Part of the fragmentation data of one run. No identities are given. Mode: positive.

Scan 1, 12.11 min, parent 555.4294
strong (>30%): 537.2852 538.3635 539.3480
medium (5-30%): 255.0282 272.1437 273.0863 290.1835 367.2717 371.1692 412.4284 424.3462 457.2719 463.2707 472.7618 473.0836 474.2266 479.1395 487.1790 493.2991 494.1862 495.2144 511.2577 519.3273 520.2159 529.4561 536.3605 537.8651 545.2645

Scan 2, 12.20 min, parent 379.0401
strong (>30%): 157.0785 159.0965 171.0896 197.0893 253.1841
medium (5-30%): 142.0805 155.1137 160.1192 172.1335 183.0986 185.1507 195.1120 199.1071 205.2162 209.0752 211.1053 213.0938 223.1102 251.1374 254.1703 279.2201 293.1965 294.2155 307.2118 331.2421 348.3110 359.2982 361.3098

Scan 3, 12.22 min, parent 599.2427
strong (>30%): 580.4307 581.4600
medium (5-30%): 314.1944 404.2222 427.2049 427.3569 428.3203 467.1529 506.4562 507.4503 515.5739 518.3589 540.4423 546.5007 555.2084 561.4658 562.4482 564.5453 582.0900 582.4600 589.1470 597.1745
weak (<5%): 379.2999 383.4280 488.3019 507.2193 579.1981 579.4480

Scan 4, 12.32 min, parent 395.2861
strong (>30%): 269.1455 311.1951 375.2218 377.2651
medium (5-30%): 213.1358 215.1382 237.1483 241.2196 243.0895 249.0780 251.0882 253.1744 265.1782 267.1434 271.2327 279.1346 283.1732 293.1650 294.2072 297.1907 299.1523 307.1970 312.2915 325.2179 335.3303 337.2355 376.2629 378.2545

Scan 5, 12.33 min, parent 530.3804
strong (>30%): 447.2302 510.3531 511.2468 512.2415 513.2773
medium (5-30%): 281.1840 282.3026 297.2625 311.1375 323.1639 339.0688 363.2962 389.2147 407.2287 416.2932 418.3268 419.1555 432.2180 468.3417 470.1519 484.3241 485.2978 493.1341 494.2513 495.3466 496.3304 502.3862 514.3636

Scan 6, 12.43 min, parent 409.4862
strong (>30%): 211.1352 269.1634 391.2317
medium (5-30%): 123.0841 175.0942 199.1182 212.1553 225.1238 245.1643 251.2270 267.1075 270.1538 281.1834 285.1497
weak (<5%): 157.0607 195.1144 213.1329 226.1152 239.1019 246.1306 253.0242 255.2126 265.0531 271.1804 284.1805 307.1170 321.1154 392.2821

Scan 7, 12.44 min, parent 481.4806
strong (>30%): 355.1794
medium (5-30%): 356.1730 464.2446 465.1827
weak (<5%): 226.9921 264.1396 332.2094 407.4053 409.2353 437.1980 463.2997

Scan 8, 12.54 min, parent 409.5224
strong (>30%): 211.1262 269.1642 391.2798
medium (5-30%): 173.1399 175.1020 199.1224 209.1543 212.1305 225.1094 226.1183 227.1944 245.1242 251.2242 263.0953 264.0933 265.1100 266.0842 267.1587 270.1904 283.0926 284.1529 285.1570 321.1485 365.2486 380.3421 390.2596 392.3047 393.3083

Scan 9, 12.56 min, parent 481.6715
strong (>30%): 355.1911 453.3077
medium (5-30%): 356.1933 462.2548 463.1705 464.2757 465.2565
weak (<5%): 357.2435 383.2867 407.2684 409.0694

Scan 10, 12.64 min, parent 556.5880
strong (>30%): 282.2762 300.2793 538.4995
medium (5-30%): 283.2524 301.2728 520.5444 521.5432 539.5160
weak (<5%): 266.3232 284.3155

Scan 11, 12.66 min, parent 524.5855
strong (>30%): 313.2198 327.1420 359.1682 359.6703 441.0854 479.2986 505.3315 506.2773 507.0927 507.3904
medium (5-30%): 264.1834 279.1016 331.2408 349.3291 366.3158 369.1186 370.2732 393.2955 394.2644 435.3057 442.1968 458.1155 475.2164 477.2401 487.1831 493.2642 508.2757 509.3917

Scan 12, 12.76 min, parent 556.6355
strong (>30%): 282.2731 298.2863 300.2546 539.3925
medium (5-30%): 283.3324 299.2827 520.5223 536.4724 537.4346 538.4875 540.2732
weak (<5%): 255.1643 273.0580 301.2525 493.2053 496.2272 518.4812 521.4940 534.3674 546.7389

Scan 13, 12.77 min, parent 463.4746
strong (>30%): 355.1713 445.1868 447.2589
medium (5-30%): 356.2287 433.2362 444.2352 446.2206
weak (<5%): 214.9832 231.1050 243.0121 284.0280 337.1001 338.2542 339.2274 351.1613 353.1154 377.2095 379.2521 388.0221 395.1982 403.3078 404.3365 426.1942 427.2578 435.2470 436.3064 454.2272 454.7696

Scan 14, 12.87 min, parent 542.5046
strong (>30%): 161.0654 246.0705 248.0243 263.2066 523.1058 524.3707 525.1035 525.3625 526.2572
medium (5-30%): 245.1719 262.2153 281.1139 326.2419 353.1790 377.3312 415.1855 430.2591 431.3108 437.3292 451.2322 464.2994 499.1490 507.0991 507.3214 511.2812 523.4230 532.3035 533.5551

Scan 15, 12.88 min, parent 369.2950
strong (>30%): 227.1439 245.0777 255.1060 309.2175 351.1932
medium (5-30%): 119.0598 133.1130 145.0719 149.0877 157.0526 185.1114 187.1440 201.1724 203.0006 213.1880 241.1093 259.2045 269.2401 273.0530 299.1103 307.1115 310.3142 313.1982 323.2391 323.9237 333.1964 349.2204 350.4213

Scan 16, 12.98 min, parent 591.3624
strong (>30%): 411.3491 412.3488 553.3728
medium (5-30%): 391.2017 429.3757 430.3456 554.3961 572.2948 573.3364 574.3845 589.3503
weak (<5%): 338.2664 387.2245 461.3685 546.2466 552.6961 555.2964 556.3060 556.8789 562.5085 564.6079 567.9289 571.3611 572.0414 572.6051 573.0113 575.2610 581.3954

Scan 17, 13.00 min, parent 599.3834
strong (>30%): 306.3495 543.3857 555.2814 579.4722 580.4564 580.9688 581.3386 582.3889
medium (5-30%): 222.9374 261.0168 283.1155 288.1916 301.0990 313.2048 324.2901 342.2920 455.2381 483.5165 493.2200 535.2788 537.2546 538.4595 546.4354 552.2411 561.3777 562.2676 582.9125 588.9193

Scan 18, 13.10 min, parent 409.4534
strong (>30%): 365.2678 391.2710
medium (5-30%): 173.0622 187.0729 199.1111 211.1662 213.0412 223.0546 239.0523 249.1342 251.1297 265.1074 267.1815 279.1947 281.2323 283.1448 284.1403 285.1741 289.1638 307.1633 309.1737 321.1986 366.2639 373.2541 390.1930 390.8000 392.2919 393.3091

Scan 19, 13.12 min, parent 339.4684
strong (>30%): 303.2770 321.2736
medium (5-30%): 199.1417 213.1759 223.1579 227.1484 241.2095 255.2081 269.2323 304.3002 322.3069
weak (<5%): 129.1319 149.1340 153.1102 157.1179 167.1068 177.1574 181.2291 185.1522 191.1432 195.1750 205.2054 209.1223 219.2190 233.2358 237.2529 251.1707 283.2802

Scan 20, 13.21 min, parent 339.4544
strong (>30%): 303.2587 321.2823
medium (5-30%): 109.0466 112.9625 125.1413 140.9780 143.1088 149.1729 153.0976 157.0803 185.1765 191.1576 199.0560 207.0898 209.1328 212.0843 213.2228 227.1524 237.2215 255.1720 256.1781 269.1250 279.1201 279.9345 297.1781 302.8776 304.2223 322.3173

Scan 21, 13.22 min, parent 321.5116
strong (>30%): 303.2841
medium (5-30%): 109.0800 111.1185 149.0662 157.1317 163.0955 179.0625 205.1942 221.2758 247.1485 251.1230 300.0530 302.9682 304.2849
weak (<5%): 145.1304 151.0942 191.1703 210.9593 219.1906 233.2136 249.2402 265.3042 266.1703

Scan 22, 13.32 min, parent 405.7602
strong (>30%): 195.0914 225.1010 237.0544 255.1217 263.0773 268.1627 281.1456 283.1344 365.2731
medium (5-30%): 173.1515 183.0569 189.0811 197.1048 201.1075 223.0638 235.1276 239.1764 247.0872 253.1044 264.1262 265.1247 277.0832 279.1272 280.1335 282.1103 361.2260 379.2639 389.2354

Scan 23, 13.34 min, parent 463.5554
strong (>30%): 355.1854 356.2073 445.1816
medium (5-30%): 278.1359 377.2447 402.3065 403.1897 405.2836 417.3564 419.1665 444.2514 446.3210 447.2662 461.0518
weak (<5%): 321.0942 337.0819 350.1265 353.0723 357.3179 404.1891 409.1700 414.2327 416.1931 420.2555 422.8193 423.1727 427.3652 431.3055

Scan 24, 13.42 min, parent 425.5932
strong (>30%): 255.1339 283.1357 379.2791 397.2455 407.2239 408.2546
medium (5-30%): 161.1266 217.1495 239.1172 253.0525 281.1417 284.1761 285.0735 299.1724 301.0803 309.1688 313.1530 337.2039 338.2032 341.1987 355.2267 363.2179 380.2725 381.2958 382.3145 383.2898 398.2604 409.2771

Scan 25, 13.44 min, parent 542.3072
strong (>30%): 161.0220 245.1560 248.0607 263.3031
medium (5-30%): 162.0014 171.0637 178.0992 185.0797 186.0193 189.0290 202.0297 202.9698 205.0074 206.0214 208.1060 220.0098 230.0243 231.9952 246.1327 261.1990 264.2386 280.0705 452.2443 455.4906 472.3444 511.3447 523.2950 524.4265

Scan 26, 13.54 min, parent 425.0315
strong (>30%): 405.2435
medium (5-30%): 205.0411 217.1266 229.0895 239.1263 255.0720 279.1577 281.1341 299.0994 335.1852 336.2522 353.2103 379.3652 387.2718 395.3139 406.2377 407.2820 408.2799 423.1790
weak (<5%): 159.0974 247.1750 253.1500 257.1667 282.1063 297.1105 307.1761 321.1531 377.3509

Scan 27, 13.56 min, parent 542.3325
strong (>30%): 248.0423 263.2636 269.1331 327.1295 409.2128 427.3146 461.1465 466.4487 481.3536 485.1850 497.2606 499.1924 522.3654 523.0260 523.4055 524.2787 525.6847 540.4227
medium (5-30%): 161.0583 245.0573 256.1697 311.3186 363.8031 471.3917 526.4941 531.3466 531.6633 534.7472

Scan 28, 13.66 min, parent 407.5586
strong (>30%): 225.0058 319.1688 371.2819 389.2383 390.2795
medium (5-30%): 173.0873 187.1849 199.0855 203.1364 211.1360 213.0958 221.0713 229.1757 239.0389 247.1058 263.1014 265.1293 267.1667 281.1082 301.0841 305.1273 307.1782 320.1920 324.1347 333.2288 337.1324 372.2184 391.2338

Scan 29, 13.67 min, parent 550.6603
strong (>30%): 294.2595
medium (5-30%): 282.2524 295.2632 300.3243 301.3091 370.2828 532.5055 533.2060 534.3396
weak (<5%): 296.2512 370.7702 371.2096 378.2137 532.8876 533.4581 534.7238

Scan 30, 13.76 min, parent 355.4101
strong (>30%): 213.0891 215.1985 227.1432 231.1103 255.1776 256.2469 295.2144 309.2144 337.2365
medium (5-30%): 145.0834 159.0913 173.1385 175.0948 185.1595 187.1586 201.1458 203.1308 217.1186 225.1108 241.1924 243.1747 257.1481 259.1531 285.1567 299.1297 310.2703 319.2421 338.2258

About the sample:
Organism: Fungi
MS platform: amaZon X
Preparation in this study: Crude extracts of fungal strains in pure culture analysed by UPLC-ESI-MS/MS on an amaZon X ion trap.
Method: UPLC-ESI-MS/MS, amaZon X
Material: crude extract of pure fungal culture
Setting: root endosphere isolate
Dataset: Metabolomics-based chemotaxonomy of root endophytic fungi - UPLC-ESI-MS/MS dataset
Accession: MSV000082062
